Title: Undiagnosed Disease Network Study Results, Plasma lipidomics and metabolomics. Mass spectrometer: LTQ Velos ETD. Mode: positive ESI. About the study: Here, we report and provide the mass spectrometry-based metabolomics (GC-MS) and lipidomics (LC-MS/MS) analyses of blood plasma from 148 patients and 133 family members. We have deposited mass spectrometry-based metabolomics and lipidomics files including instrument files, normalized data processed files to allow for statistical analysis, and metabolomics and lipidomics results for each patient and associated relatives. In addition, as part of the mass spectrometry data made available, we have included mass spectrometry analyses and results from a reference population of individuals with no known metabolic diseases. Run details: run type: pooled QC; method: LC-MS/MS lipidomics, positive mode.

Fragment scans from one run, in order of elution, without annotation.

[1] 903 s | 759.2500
Mz:184.074 | height:53; Mz:280.950 | height:24; Mz:282.129 | height:40; Mz:416.078 | height:28; Mz:417.298 | height:18; Mz:504.010 | height:24; Mz:510.595 | height:23; Mz:541.324 | height:24; Mz:542.250 | height:20; Mz:550.277 | height:17; Mz:615.377 | height:18; Mz:626.394 | height:28; Mz:654.116 | height:32; Mz:671.625 | height:43; Mz:674.192 | height:19; Mz:684.786 | height:36; Mz:699.373 | height:56; Mz:700.447 | height:29; Mz:712.705 | height:18; Mz:715.688 | height:23; Mz:741.442 | height:100; Mz:742.331 | height:19

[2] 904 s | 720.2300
Mz:343.034 | height:11; Mz:355.959 | height:11; Mz:357.066 | height:15; Mz:359.206 | height:9; Mz:373.165 | height:23; Mz:374.065 | height:12; Mz:375.098 | height:8; Mz:429.043 | height:15; Mz:430.099 | height:23; Mz:431.072 | height:100; Mz:432.177 | height:40; Mz:433.062 | height:68; Mz:447.203 | height:32; Mz:448.092 | height:11; Mz:449.182 | height:25; Mz:465.396 | height:19; Mz:466.313 | height:14; Mz:655.063 | height:11; Mz:669.757 | height:13; Mz:671.050 | height:92; Mz:685.118 | height:70; Mz:702.644 | height:8

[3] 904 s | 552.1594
Mz:147.065 | height:6; Mz:149.045 | height:12; Mz:221.083 | height:4; Mz:237.079 | height:18; Mz:281.051 | height:35; Mz:299.061 | height:30; Mz:341.015 | height:4; Mz:344.978 | height:4; Mz:359.031 | height:3; Mz:383.140 | height:14; Mz:384.143 | height:22; Mz:415.037 | height:17; Mz:439.203 | height:40; Mz:440.207 | height:100; Mz:495.269 | height:3; Mz:496.267 | height:18; Mz:503.112 | height:4

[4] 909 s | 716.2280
Mz:149.045 | height:10; Mz:221.084 | height:5; Mz:223.064 | height:15; Mz:225.043 | height:9; Mz:237.079 | height:67; Mz:266.998 | height:14; Mz:281.051 | height:23; Mz:285.009 | height:24; Mz:299.061 | height:18; Mz:311.098 | height:3; Mz:341.017 | height:45; Mz:355.070 | height:100; Mz:359.028 | height:33; Mz:371.100 | height:8; Mz:429.088 | height:17

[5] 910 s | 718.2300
Mz:267.114 | height:4; Mz:299.069 | height:3; Mz:341.027 | height:5; Mz:355.195 | height:21; Mz:356.090 | height:9; Mz:357.175 | height:16; Mz:371.149 | height:12; Mz:372.112 | height:7; Mz:373.132 | height:18; Mz:429.055 | height:41; Mz:430.041 | height:40; Mz:431.135 | height:100; Mz:444.986 | height:17; Mz:446.207 | height:19; Mz:447.074 | height:39; Mz:653.008 | height:9; Mz:658.595 | height:4; Mz:666.697 | height:4; Mz:668.449 | height:25; Mz:669.092 | height:67; Mz:681.196 | height:4; Mz:683.108 | height:64

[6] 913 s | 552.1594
Mz:147.066 | height:8; Mz:149.045 | height:32; Mz:163.061 | height:4; Mz:167.056 | height:5; Mz:221.084 | height:11; Mz:237.079 | height:3; Mz:239.095 | height:4; Mz:281.051 | height:100; Mz:299.062 | height:76; Mz:326.965 | height:5; Mz:341.017 | height:14; Mz:344.976 | height:8; Mz:359.029 | height:11; Mz:415.037 | height:61; Mz:503.107 | height:18

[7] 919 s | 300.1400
Mz:154.984 | height:6; Mz:159.915 | height:3; Mz:168.059 | height:12; Mz:175.080 | height:7; Mz:198.072 | height:5; Mz:240.109 | height:4; Mz:242.141 | height:6; Mz:264.292 | height:10; Mz:265.274 | height:4; Mz:268.186 | height:6; Mz:281.126 | height:3; Mz:283.119 | height:100

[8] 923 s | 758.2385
Mz:147.066 | height:15; Mz:149.045 | height:51; Mz:184.073 | height:38; Mz:221.084 | height:28; Mz:223.064 | height:14; Mz:225.043 | height:14; Mz:237.079 | height:9; Mz:281.051 | height:32; Mz:285.010 | height:17; Mz:297.046 | height:100; Mz:299.062 | height:23; Mz:326.965 | height:9; Mz:341.018 | height:28; Mz:344.976 | height:18; Mz:355.070 | height:57; Mz:359.028 | height:23; Mz:371.065 | height:19; Mz:400.984 | height:11; Mz:415.036 | height:33; Mz:445.082 | height:8; Mz:460.952 | height:44; Mz:475.003 | height:30

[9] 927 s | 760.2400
Mz:183.976 | height:32; Mz:417.177 | height:11; Mz:505.281 | height:11; Mz:507.106 | height:9; Mz:561.152 | height:20; Mz:562.360 | height:20; Mz:563.206 | height:44; Mz:577.524 | height:9; Mz:581.163 | height:8; Mz:636.228 | height:13; Mz:637.172 | height:17; Mz:638.447 | height:15; Mz:639.133 | height:77; Mz:653.843 | height:18; Mz:655.102 | height:100; Mz:660.562 | height:14; Mz:669.152 | height:10; Mz:700.320 | height:22; Mz:701.575 | height:15; Mz:711.306 | height:14; Mz:741.598 | height:10; Mz:742.609 | height:16

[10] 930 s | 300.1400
Mz:85.027 | height:3; Mz:124.130 | height:7; Mz:130.114 | height:4; Mz:154.109 | height:8; Mz:182.114 | height:10; Mz:184.178 | height:25; Mz:208.014 | height:3; Mz:223.177 | height:5; Mz:231.935 | height:3; Mz:239.770 | height:18; Mz:241.989 | height:6; Mz:253.315 | height:4; Mz:254.185 | height:4; Mz:256.087 | height:14; Mz:265.211 | height:15; Mz:269.779 | height:7; Mz:273.165 | height:4; Mz:282.277 | height:35; Mz:283.204 | height:100

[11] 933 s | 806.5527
Mz:183.982 | height:8; Mz:660.433 | height:19; Mz:661.413 | height:100; Mz:662.400 | height:7; Mz:706.376 | height:10; Mz:760.543 | height:17

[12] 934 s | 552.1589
Mz:147.066 | height:8; Mz:149.045 | height:29; Mz:163.060 | height:6; Mz:167.055 | height:4; Mz:221.084 | height:10; Mz:237.079 | height:8; Mz:239.095 | height:3; Mz:281.051 | height:100; Mz:299.062 | height:75; Mz:326.966 | height:5; Mz:341.017 | height:13; Mz:344.977 | height:7; Mz:355.070 | height:3; Mz:359.029 | height:11; Mz:415.037 | height:58; Mz:503.107 | height:19

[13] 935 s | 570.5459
Mz:120.989 | height:4; Mz:123.024 | height:5; Mz:135.022 | height:12; Mz:137.117 | height:6; Mz:149.084 | height:6; Mz:153.130 | height:5; Mz:163.206 | height:5; Mz:172.209 | height:4; Mz:207.248 | height:5; Mz:225.167 | height:54; Mz:254.233 | height:25; Mz:271.195 | height:7; Mz:272.295 | height:100; Mz:328.339 | height:16; Mz:371.230 | height:5; Mz:458.221 | height:6; Mz:496.605 | height:15; Mz:513.166 | height:8; Mz:514.255 | height:45; Mz:552.456 | height:5; Mz:553.455 | height:13; Mz:570.541 | height:32

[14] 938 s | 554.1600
Mz:147.066 | height:12; Mz:149.045 | height:47; Mz:150.044 | height:7; Mz:151.041 | height:13; Mz:163.060 | height:9; Mz:221.084 | height:12; Mz:237.080 | height:9; Mz:281.051 | height:83; Mz:282.051 | height:41; Mz:283.048 | height:100; Mz:299.062 | height:61; Mz:300.062 | height:30; Mz:301.059 | height:75; Mz:328.964 | height:8; Mz:341.017 | height:8; Mz:343.015 | height:16; Mz:346.975 | height:11; Mz:361.026 | height:14; Mz:415.036 | height:12; Mz:416.037 | height:13; Mz:417.034 | height:100; Mz:505.105 | height:43

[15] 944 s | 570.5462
Mz:121.068 | height:4; Mz:123.117 | height:6; Mz:135.056 | height:12; Mz:137.022 | height:4; Mz:149.029 | height:6; Mz:151.128 | height:4; Mz:207.263 | height:4; Mz:225.150 | height:45; Mz:254.311 | height:21; Mz:271.340 | height:10; Mz:272.302 | height:100; Mz:328.347 | height:16; Mz:371.262 | height:8; Mz:496.516 | height:10; Mz:513.285 | height:3; Mz:514.288 | height:21; Mz:552.452 | height:5; Mz:553.446 | height:16; Mz:570.545 | height:29

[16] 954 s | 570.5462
Mz:121.086 | height:5; Mz:123.066 | height:5; Mz:135.061 | height:8; Mz:137.034 | height:6; Mz:149.025 | height:6; Mz:153.017 | height:4; Mz:163.088 | height:4; Mz:207.150 | height:4; Mz:225.141 | height:46; Mz:254.259 | height:22; Mz:271.240 | height:7; Mz:272.267 | height:100; Mz:328.334 | height:13; Mz:496.504 | height:12; Mz:514.425 | height:3; Mz:553.347 | height:5; Mz:570.542 | height:25

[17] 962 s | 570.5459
Mz:120.981 | height:4; Mz:123.039 | height:5; Mz:125.119 | height:3; Mz:134.994 | height:8; Mz:137.083 | height:5; Mz:149.144 | height:6; Mz:153.114 | height:3; Mz:163.135 | height:4; Mz:172.165 | height:5; Mz:207.145 | height:6; Mz:225.202 | height:47; Mz:253.282 | height:3; Mz:254.252 | height:24; Mz:271.269 | height:8; Mz:272.240 | height:100; Mz:328.278 | height:12; Mz:496.548 | height:12

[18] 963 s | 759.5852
Mz:183.952 | height:18; Mz:281.054 | height:43; Mz:281.951 | height:16; Mz:379.130 | height:14; Mz:430.037 | height:27; Mz:442.002 | height:17; Mz:504.048 | height:33; Mz:573.105 | height:13; Mz:610.502 | height:16; Mz:618.704 | height:16; Mz:635.370 | height:27; Mz:639.596 | height:24; Mz:664.234 | height:16; Mz:698.649 | height:21; Mz:699.517 | height:55; Mz:700.382 | height:60; Mz:701.511 | height:54; Mz:709.980 | height:100; Mz:723.615 | height:18; Mz:740.697 | height:17; Mz:741.623 | height:84; Mz:742.547 | height:38

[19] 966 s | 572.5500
Mz:121.024 | height:7; Mz:123.053 | height:7; Mz:134.998 | height:14; Mz:136.024 | height:9; Mz:137.037 | height:7; Mz:149.017 | height:9; Mz:150.051 | height:5; Mz:151.080 | height:5; Mz:163.067 | height:5; Mz:172.108 | height:5; Mz:208.187 | height:5; Mz:225.108 | height:54; Mz:226.189 | height:39; Mz:254.253 | height:21; Mz:255.250 | height:20; Mz:272.240 | height:98; Mz:273.265 | height:100; Mz:274.250 | height:12; Mz:328.284 | height:14; Mz:329.296 | height:17; Mz:497.483 | height:24; Mz:515.537 | height:6

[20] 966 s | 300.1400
Mz:107.005 | height:22; Mz:135.006 | height:12; Mz:137.074 | height:15; Mz:139.938 | height:15; Mz:164.166 | height:5; Mz:171.160 | height:23; Mz:173.198 | height:9; Mz:193.209 | height:9; Mz:202.193 | height:15; Mz:208.028 | height:21; Mz:211.108 | height:20; Mz:225.194 | height:15; Mz:240.158 | height:43; Mz:242.137 | height:41; Mz:243.288 | height:21; Mz:254.260 | height:13; Mz:256.261 | height:10; Mz:270.121 | height:6; Mz:282.226 | height:44; Mz:283.323 | height:100

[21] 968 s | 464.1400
Mz:147.065 | height:5; Mz:149.045 | height:28; Mz:150.044 | height:5; Mz:151.042 | height:7; Mz:223.065 | height:5; Mz:225.042 | height:6; Mz:341.018 | height:20; Mz:342.019 | height:16; Mz:343.015 | height:100; Mz:359.028 | height:12; Mz:360.027 | height:12; Mz:361.026 | height:89; Mz:431.086 | height:37

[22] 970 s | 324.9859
Mz:57.079 | height:4; Mz:105.108 | height:3; Mz:113.052 | height:4; Mz:123.094 | height:3; Mz:169.128 | height:9; Mz:173.183 | height:4; Mz:179.917 | height:6; Mz:183.107 | height:7; Mz:193.138 | height:14; Mz:195.102 | height:3; Mz:229.228 | height:9; Mz:234.276 | height:3; Mz:246.952 | height:5; Mz:251.165 | height:6; Mz:264.050 | height:3; Mz:267.120 | height:5; Mz:279.158 | height:22; Mz:283.145 | height:17; Mz:283.941 | height:7; Mz:306.104 | height:25; Mz:307.226 | height:62; Mz:324.982 | height:100

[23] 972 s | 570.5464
Mz:121.048 | height:6; Mz:123.059 | height:7; Mz:135.037 | height:10; Mz:137.040 | height:7; Mz:149.088 | height:7; Mz:151.052 | height:4; Mz:153.168 | height:4; Mz:158.172 | height:4; Mz:163.089 | height:5; Mz:207.212 | height:4; Mz:225.177 | height:63; Mz:254.288 | height:27; Mz:271.242 | height:10; Mz:272.331 | height:100; Mz:273.175 | height:4; Mz:328.358 | height:17; Mz:371.339 | height:4; Mz:496.532 | height:22; Mz:514.521 | height:5; Mz:552.390 | height:4; Mz:553.480 | height:13

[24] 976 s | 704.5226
Mz:184.028 | height:100; Mz:184.997 | height:18; Mz:186.032 | height:11; Mz:685.474 | height:4; Mz:686.557 | height:5

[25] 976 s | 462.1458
Mz:145.149 | height:4; Mz:149.045 | height:23; Mz:199.158 | height:4; Mz:307.282 | height:6; Mz:317.765 | height:4; Mz:325.989 | height:8; Mz:341.016 | height:40; Mz:342.018 | height:100; Mz:359.029 | height:28; Mz:360.029 | height:74; Mz:430.090 | height:37; Mz:452.207 | height:4

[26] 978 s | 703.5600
Mz:184.016 | height:100; Mz:185.008 | height:28; Mz:186.008 | height:11; Mz:684.502 | height:5; Mz:685.517 | height:13

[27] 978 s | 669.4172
Mz:175.044 | height:5; Mz:198.130 | height:4; Mz:233.272 | height:5; Mz:282.863 | height:8; Mz:349.291 | height:5; Mz:368.201 | height:5; Mz:486.489 | height:5; Mz:494.383 | height:4; Mz:542.692 | height:10; Mz:544.415 | height:23; Mz:545.514 | height:15; Mz:571.238 | height:4; Mz:595.415 | height:9; Mz:611.296 | height:100; Mz:620.095 | height:11; Mz:634.201 | height:5; Mz:635.409 | height:6; Mz:640.330 | height:3; Mz:650.684 | height:5; Mz:651.490 | height:18; Mz:652.655 | height:9; Mz:659.391 | height:5

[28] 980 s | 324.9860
Mz:97.026 | height:10; Mz:109.135 | height:15; Mz:119.042 | height:7; Mz:125.020 | height:7; Mz:137.131 | height:7; Mz:179.113 | height:16; Mz:183.191 | height:8; Mz:193.115 | height:8; Mz:195.232 | height:8; Mz:227.157 | height:6; Mz:233.131 | height:7; Mz:251.281 | height:6; Mz:254.937 | height:9; Mz:262.182 | height:11; Mz:263.310 | height:7; Mz:264.184 | height:14; Mz:279.279 | height:16; Mz:283.156 | height:10; Mz:289.293 | height:22; Mz:306.188 | height:28; Mz:307.294 | height:100; Mz:308.315 | height:6

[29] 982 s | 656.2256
Mz:237.001 | height:24; Mz:311.040 | height:4; Mz:371.023 | height:3; Mz:606.517 | height:18; Mz:607.126 | height:100

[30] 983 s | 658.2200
Mz:163.061 | height:7; Mz:237.080 | height:100; Mz:238.080 | height:31; Mz:239.076 | height:41; Mz:311.098 | height:5; Mz:313.095 | height:4

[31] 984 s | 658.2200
Mz:237.018 | height:11; Mz:238.003 | height:4; Mz:239.019 | height:7; Mz:608.255 | height:11; Mz:609.099 | height:100

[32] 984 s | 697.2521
Mz:309.304 | height:3; Mz:334.196 | height:3; Mz:405.069 | height:3; Mz:504.600 | height:7; Mz:505.557 | height:5; Mz:514.602 | height:7; Mz:516.500 | height:30; Mz:517.523 | height:35; Mz:518.690 | height:3; Mz:534.521 | height:11; Mz:535.467 | height:12; Mz:637.461 | height:5; Mz:638.460 | height:100; Mz:668.637 | height:5; Mz:678.537 | height:7; Mz:679.533 | height:16; Mz:680.522 | height:8

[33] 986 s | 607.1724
Mz:147.066 | height:3; Mz:149.045 | height:19; Mz:163.060 | height:100; Mz:181.071 | height:20; Mz:207.032 | height:6; Mz:221.084 | height:10; Mz:225.043 | height:19; Mz:237.079 | height:59; Mz:239.095 | height:3; Mz:241.038 | height:5; Mz:281.051 | height:30; Mz:297.046 | height:4; Mz:299.062 | height:21; Mz:311.098 | height:24; Mz:341.018 | height:6; Mz:355.070 | height:4; Mz:359.029 | height:5; Mz:385.117 | height:5; Mz:415.036 | height:3

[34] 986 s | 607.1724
Mz:132.949 | height:6; Mz:148.939 | height:7; Mz:162.967 | height:80; Mz:180.965 | height:5; Mz:206.986 | height:5; Mz:222.975 | height:3; Mz:237.009 | height:100; Mz:280.983 | height:6; Mz:311.027 | height:79; Mz:355.000 | height:4; Mz:385.007 | height:74; Mz:429.039 | height:4

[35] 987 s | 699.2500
Mz:184.098 | height:17; Mz:239.175 | height:28; Mz:280.878 | height:22; Mz:351.189 | height:17; Mz:469.357 | height:21; Mz:515.424 | height:12; Mz:517.688 | height:21; Mz:518.729 | height:59; Mz:525.285 | height:19; Mz:544.968 | height:20; Mz:595.122 | height:19; Mz:612.441 | height:27; Mz:617.450 | height:12; Mz:638.489 | height:26; Mz:639.336 | height:100; Mz:640.522 | height:86; Mz:641.704 | height:12; Mz:643.432 | height:28; Mz:655.917 | height:12; Mz:672.955 | height:43; Mz:681.683 | height:37; Mz:682.522 | height:20

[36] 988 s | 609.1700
Mz:149.045 | height:24; Mz:151.042 | height:5; Mz:163.060 | height:100; Mz:164.060 | height:12; Mz:165.057 | height:20; Mz:181.071 | height:21; Mz:207.033 | height:4; Mz:221.085 | height:9; Mz:225.043 | height:18; Mz:227.039 | height:7; Mz:237.079 | height:46; Mz:238.080 | height:14; Mz:239.076 | height:22; Mz:281.051 | height:17; Mz:282.052 | height:8; Mz:283.049 | height:13; Mz:299.063 | height:12; Mz:300.063 | height:7; Mz:301.059 | height:11; Mz:311.098 | height:11; Mz:312.099 | height:5; Mz:313.095 | height:11

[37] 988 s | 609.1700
Mz:132.859 | height:5; Mz:149.021 | height:4; Mz:162.971 | height:100; Mz:163.984 | height:27; Mz:165.056 | height:23; Mz:180.938 | height:10; Mz:207.030 | height:5; Mz:223.075 | height:5; Mz:225.008 | height:4; Mz:237.018 | height:100; Mz:238.092 | height:37; Mz:239.013 | height:41; Mz:281.007 | height:5; Mz:283.079 | height:6; Mz:311.057 | height:68; Mz:312.026 | height:28; Mz:313.053 | height:64; Mz:385.072 | height:39; Mz:386.102 | height:24; Mz:387.078 | height:72; Mz:431.078 | height:5; Mz:505.002 | height:5

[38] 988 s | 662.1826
Mz:238.073 | height:4; Mz:239.045 | height:8; Mz:241.029 | height:5; Mz:611.321 | height:4; Mz:612.332 | height:14; Mz:613.117 | height:100

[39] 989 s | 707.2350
Mz:96.951 | height:4; Mz:97.997 | height:5; Mz:111.861 | height:4; Mz:121.864 | height:5; Mz:132.033 | height:4; Mz:145.167 | height:5; Mz:166.853 | height:4; Mz:184.073 | height:100; Mz:185.077 | height:33; Mz:186.078 | height:8; Mz:249.855 | height:5; Mz:275.842 | height:5; Mz:361.095 | height:6; Mz:524.500 | height:36; Mz:526.962 | height:6; Mz:648.492 | height:49

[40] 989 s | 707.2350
Mz:184.161 | height:30; Mz:185.078 | height:5; Mz:524.633 | height:3; Mz:566.078 | height:7; Mz:643.783 | height:3; Mz:647.493 | height:11; Mz:648.576 | height:100; Mz:649.645 | height:4; Mz:651.413 | height:7; Mz:675.461 | height:3; Mz:688.668 | height:8; Mz:689.608 | height:3

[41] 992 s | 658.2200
Mz:163.060 | height:7; Mz:237.079 | height:100; Mz:238.080 | height:29; Mz:239.076 | height:40; Mz:311.097 | height:5; Mz:313.094 | height:3

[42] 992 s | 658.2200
Mz:236.996 | height:12; Mz:238.012 | height:3; Mz:239.040 | height:8; Mz:608.406 | height:13; Mz:609.082 | height:100

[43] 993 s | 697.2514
Mz:171.180 | height:5; Mz:228.174 | height:9; Mz:283.115 | height:8; Mz:326.329 | height:10; Mz:389.293 | height:5; Mz:398.356 | height:11; Mz:493.245 | height:7; Mz:516.382 | height:17; Mz:517.493 | height:32; Mz:554.546 | height:5; Mz:582.898 | height:6; Mz:599.388 | height:26; Mz:603.573 | height:7; Mz:609.038 | height:10; Mz:637.430 | height:15; Mz:638.493 | height:100; Mz:650.736 | height:5; Mz:664.470 | height:14; Mz:667.518 | height:12; Mz:678.469 | height:17; Mz:680.372 | height:26; Mz:683.065 | height:6

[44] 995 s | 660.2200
Mz:163.060 | height:7; Mz:164.060 | height:3; Mz:165.057 | height:5; Mz:237.079 | height:92; Mz:238.080 | height:52; Mz:239.076 | height:100; Mz:240.077 | height:22; Mz:241.071 | height:11; Mz:311.096 | height:4; Mz:313.095 | height:8

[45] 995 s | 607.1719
Mz:147.065 | height:3; Mz:149.045 | height:20; Mz:163.060 | height:100; Mz:181.071 | height:18; Mz:207.032 | height:5; Mz:221.084 | height:10; Mz:225.043 | height:16; Mz:237.079 | height:59; Mz:241.038 | height:5; Mz:281.051 | height:28; Mz:297.046 | height:4; Mz:299.062 | height:20; Mz:311.098 | height:24; Mz:341.018 | height:6; Mz:355.070 | height:4; Mz:359.028 | height:5; Mz:385.116 | height:4

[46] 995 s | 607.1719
Mz:132.925 | height:7; Mz:148.952 | height:5; Mz:162.954 | height:91; Mz:181.023 | height:5; Mz:237.036 | height:100; Mz:281.020 | height:9; Mz:311.089 | height:82; Mz:355.098 | height:4; Mz:385.037 | height:76; Mz:503.048 | height:4; Mz:551.277 | height:5

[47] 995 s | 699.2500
Mz:244.984 | height:20; Mz:263.266 | height:16; Mz:282.068 | height:34; Mz:296.295 | height:10; Mz:355.076 | height:64; Mz:356.038 | height:100; Mz:364.108 | height:15; Mz:378.196 | height:11; Mz:519.335 | height:13; Mz:522.256 | height:11; Mz:569.532 | height:8; Mz:577.255 | height:12; Mz:578.090 | height:56; Mz:579.674 | height:10; Mz:596.107 | height:50; Mz:609.643 | height:15; Mz:626.153 | height:13; Mz:639.406 | height:58; Mz:640.459 | height:20; Mz:643.499 | height:14; Mz:680.660 | height:32; Mz:681.720 | height:15

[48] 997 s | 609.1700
Mz:149.045 | height:23; Mz:163.060 | height:100; Mz:164.060 | height:13; Mz:165.057 | height:23; Mz:181.071 | height:21; Mz:183.067 | height:4; Mz:221.084 | height:6; Mz:225.043 | height:16; Mz:227.041 | height:6; Mz:237.079 | height:44; Mz:238.080 | height:13; Mz:239.076 | height:20; Mz:241.038 | height:4; Mz:281.050 | height:21; Mz:282.053 | height:7; Mz:283.048 | height:15; Mz:299.062 | height:15; Mz:300.063 | height:6; Mz:301.060 | height:10; Mz:311.098 | height:15; Mz:312.097 | height:5; Mz:313.096 | height:9

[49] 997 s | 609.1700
Mz:133.069 | height:10; Mz:133.997 | height:6; Mz:148.926 | height:5; Mz:162.996 | height:85; Mz:164.040 | height:17; Mz:165.108 | height:28; Mz:181.103 | height:8; Mz:197.069 | height:5; Mz:237.079 | height:100; Mz:238.119 | height:36; Mz:239.105 | height:62; Mz:311.111 | height:73; Mz:312.118 | height:28; Mz:313.087 | height:62; Mz:355.172 | height:6; Mz:357.158 | height:7; Mz:385.157 | height:32; Mz:386.238 | height:22; Mz:387.142 | height:81; Mz:533.521 | height:6; Mz:590.493 | height:6; Mz:591.575 | height:14

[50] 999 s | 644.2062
Mz:236.999 | height:100; Mz:310.993 | height:16; Mz:371.060 | height:6; Mz:385.018 | height:5; Mz:627.432 | height:3

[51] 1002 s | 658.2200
Mz:163.061 | height:6; Mz:237.080 | height:100; Mz:238.080 | height:29; Mz:239.076 | height:42; Mz:311.098 | height:4; Mz:313.095 | height:4

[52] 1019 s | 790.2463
Mz:147.065 | height:4; Mz:149.045 | height:14; Mz:184.073 | height:24; Mz:221.084 | height:6; Mz:223.064 | height:14; Mz:225.043 | height:11; Mz:237.079 | height:70; Mz:266.999 | height:12; Mz:281.051 | height:38; Mz:285.010 | height:30; Mz:299.061 | height:29; Mz:311.099 | height:3; Mz:341.018 | height:42; Mz:355.070 | height:100; Mz:359.028 | height:36; Mz:371.100 | height:4; Mz:415.037 | height:8; Mz:429.089 | height:17

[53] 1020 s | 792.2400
Mz:184.017 | height:22; Mz:281.039 | height:32; Mz:281.987 | height:10; Mz:282.967 | height:14; Mz:354.954 | height:15; Mz:355.965 | height:15; Mz:357.004 | height:26; Mz:371.058 | height:11; Mz:373.086 | height:16; Mz:428.995 | height:34; Mz:430.022 | height:21; Mz:431.005 | height:38; Mz:444.967 | height:15; Mz:446.027 | height:10; Mz:447.053 | height:20; Mz:502.965 | height:39; Mz:504.018 | height:38; Mz:505.029 | height:100; Mz:521.116 | height:17; Mz:742.484 | height:36; Mz:743.110 | height:80; Mz:757.059 | height:48

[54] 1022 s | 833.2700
Mz:184.059 | height:42; Mz:184.999 | height:33; Mz:264.725 | height:27; Mz:355.871 | height:44; Mz:369.272 | height:24; Mz:476.408 | height:22; Mz:490.176 | height:89; Mz:502.180 | height:31; Mz:534.917 | height:30; Mz:603.994 | height:22; Mz:612.679 | height:32; Mz:638.040 | height:24; Mz:659.544 | height:22; Mz:711.112 | height:25; Mz:712.178 | height:68; Mz:726.093 | height:39; Mz:728.166 | height:100; Mz:742.113 | height:77; Mz:751.705 | height:35; Mz:757.546 | height:28; Mz:773.500 | height:89; Mz:815.654 | height:41

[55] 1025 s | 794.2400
Mz:184.073 | height:100; Mz:185.077 | height:14

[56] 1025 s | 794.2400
Mz:184.006 | height:100; Mz:184.970 | height:15; Mz:281.967 | height:4; Mz:282.919 | height:7; Mz:357.095 | height:10; Mz:371.147 | height:5; Mz:372.979 | height:8; Mz:429.099 | height:4; Mz:430.157 | height:9; Mz:431.051 | height:11; Mz:433.101 | height:5; Mz:449.171 | height:5; Mz:504.092 | height:6; Mz:504.973 | height:15; Mz:506.119 | height:14; Mz:507.012 | height:16; Mz:711.572 | height:5; Mz:712.603 | height:6; Mz:735.482 | height:16; Mz:744.581 | height:16; Mz:745.199 | height:18; Mz:759.143 | height:25

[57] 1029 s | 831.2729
Mz:183.970 | height:62; Mz:185.045 | height:8; Mz:232.049 | height:5; Mz:250.229 | height:15; Mz:488.429 | height:8; Mz:489.363 | height:4; Mz:506.396 | height:11; Mz:507.515 | height:5; Mz:521.361 | height:4; Mz:522.351 | height:4; Mz:641.857 | height:5; Mz:645.382 | height:3; Mz:646.551 | height:7; Mz:647.303 | height:17; Mz:648.367 | height:9; Mz:711.379 | height:5; Mz:770.423 | height:19; Mz:771.370 | height:100; Mz:772.484 | height:52; Mz:796.611 | height:4; Mz:804.766 | height:3; Mz:813.471 | height:5

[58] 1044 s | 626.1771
Mz:149.045 | height:5; Mz:163.060 | height:4; Mz:221.084 | height:13; Mz:237.079 | height:45; Mz:239.095 | height:5; Mz:266.999 | height:3; Mz:281.051 | height:11; Mz:285.009 | height:7; Mz:299.062 | height:8; Mz:355.070 | height:100; Mz:371.064 | height:3; Mz:400.984 | height:7; Mz:415.037 | height:7

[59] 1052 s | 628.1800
Mz:237.003 | height:52; Mz:238.011 | height:20; Mz:239.056 | height:33; Mz:269.187 | height:6; Mz:341.260 | height:91; Mz:342.245 | height:19; Mz:355.021 | height:51; Mz:356.003 | height:34; Mz:357.011 | height:100; Mz:371.001 | height:3; Mz:372.990 | height:5; Mz:577.385 | height:7; Mz:578.934 | height:72; Mz:595.005 | height:30; Mz:610.898 | height:37

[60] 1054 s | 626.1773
Mz:149.045 | height:5; Mz:163.060 | height:3; Mz:221.084 | height:13; Mz:237.079 | height:11; Mz:239.095 | height:4; Mz:281.051 | height:11; Mz:285.010 | height:7; Mz:299.062 | height:8; Mz:355.070 | height:100; Mz:371.065 | height:3; Mz:400.984 | height:6; Mz:415.037 | height:7; Mz:489.056 | height:3
